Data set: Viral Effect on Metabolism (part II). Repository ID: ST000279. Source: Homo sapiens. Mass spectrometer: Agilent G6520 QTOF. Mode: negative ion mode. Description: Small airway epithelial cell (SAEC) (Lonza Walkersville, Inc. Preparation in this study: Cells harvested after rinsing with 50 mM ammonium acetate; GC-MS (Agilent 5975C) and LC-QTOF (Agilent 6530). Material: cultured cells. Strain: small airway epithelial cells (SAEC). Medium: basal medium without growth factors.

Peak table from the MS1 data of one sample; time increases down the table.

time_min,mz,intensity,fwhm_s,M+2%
16.60,133.006,2.2e3,6,-
16.60,487.308,2.0e3,5,-
16.60,477.351,2.0e3,5,-
16.60,392.262,1.5e3,5,-
16.60,263.048,1.4e3,6,-
16.60,361.208,1.4e3,5,-
16.60,610.384,1.4e3,5,-
16.60,299.235,1.2e3,5,-
16.60,120.026,1.2e3,5,-
16.65,537.338,1.6e3,41,-
16.67,492.330,1.5e3,19,-
16.69,186.994,1.8e3,7,-
16.70,436.280,1.7e3,8,-
16.70,263.105,1.2e3,16,-
16.72,287.225,1.9e3,7,-
16.72,292.893,1.5e3,7,-
16.74,78.044,1.2e3,35,-
16.75,192.069,1.6e3,11,-
16.75,490.301,1.6e3,15,-
16.77,477.326,2.1e3,14,-
16.79,564.346,1.6e3,94,-
16.80,351.098,1.4e3,11,-
16.80,199.171,1.3e3,104,-
16.82,227.202,2.2e3,247,-
16.82,418.253,2.1e3,92,-
16.82,271.079,1.6e3,7,-
16.82,431.276,1.6e3,33,-
16.82,502.348,1.4e3,31,-
16.82,325.022,1.2e3,15,-
16.85,287.225,2.1e3,7,-
16.85,446.274,1.7e3,28,-
16.85,773.468,1.4e3,311,-
16.87,474.282,1.7e3,61,-
16.87,485.260,1.4e3,19,-
16.87,366.230,1.2e3,38,-
16.89,143.108,1.9e3,159,-
16.89,137.027,1.5e3,14,-
16.89,330.995,1.5e3,7,-
16.90,600.379,1.6e3,319,-
16.90,505.265,1.2e3,7,-
16.90,491.283,1.2e3,22,-
16.92,271.083,1.9e3,6,-
16.92,462.286,1.6e3,25,-
16.92,405.318,1.3e3,29,-
16.92,255.022,1.2e3,16,-
16.94,325.019,1.2e3,11,-
16.95,464.293,1.4e3,37,-
16.95,211.065,1.3e3,7,-
16.99,176.931,1.3e3,27,-
17.00,477.331,2.3e3,103,-
17.02,389.268,1.3e3,12,-
17.02,262.076,1.3e3,22,-
17.04,263.042,1.6e3,9,-
17.04,330.991,1.5e3,17,-
17.04,235.112,1.3e3,125,-
17.04,317.233,1.3e3,80,-
17.04,117.000,1.2e3,66,-
17.05,415.279,1.8e3,45,-
17.05,420.263,1.5e3,27,-
17.05,515.298,1.3e3,16,-
17.07,392.244,1.7e3,32,-
17.07,211.064,1.4e3,133,-
17.07,255.020,1.3e3,7,-
17.07,286.050,1.3e3,30,-
17.09,261.129,1.8e3,66,-
17.10,241.218,1.7e3,173,-
17.10,457.288,1.3e3,32,-
17.12,565.325,1.8e3,75,-
17.12,511.300,1.6e3,37,-
17.12,286.047,1.5e3,11,-
17.12,321.204,1.5e3,23,-
17.12,430.250,1.5e3,67,-
17.12,230.992,1.3e3,22,-
17.12,377.190,1.3e3,27,-
17.14,186.981,2.0e3,23,-
17.14,286.101,1.4e3,87,-
17.17,132.998,2.2e3,205,-
17.17,538.330,1.6e3,46,-
17.17,361.191,1.5e3,139,-
17.17,253.217,1.4e3,7,-
17.17,389.263,1.2e3,10,-
17.19,192.071,2.0e3,169,-
17.19,511.293,1.7e3,17,-
17.20,312.987,1.9e3,23,-
17.20,625.399,1.8e3,291,-
17.20,406.248,1.7e3,24,-
17.22,755.457,2.2e3,323,-
17.22,603.347,1.3e3,53,-
17.24,116.929,2.1e3,14,-
17.24,225.077,1.5e3,23,-
17.24,515.283,1.4e3,10,-
17.25,330.995,1.5e3,15,-
17.27,299.218,1.4e3,9,-
17.29,287.228,2.0e3,19,-
17.29,462.285,1.4e3,11,-
17.29,533.259,1.2e3,18,-
17.30,460.309,1.9e3,52,-
17.30,325.020,1.7e3,28,-
17.30,345.011,1.3e3,37,-
17.30,493.322,1.2e3,25,-
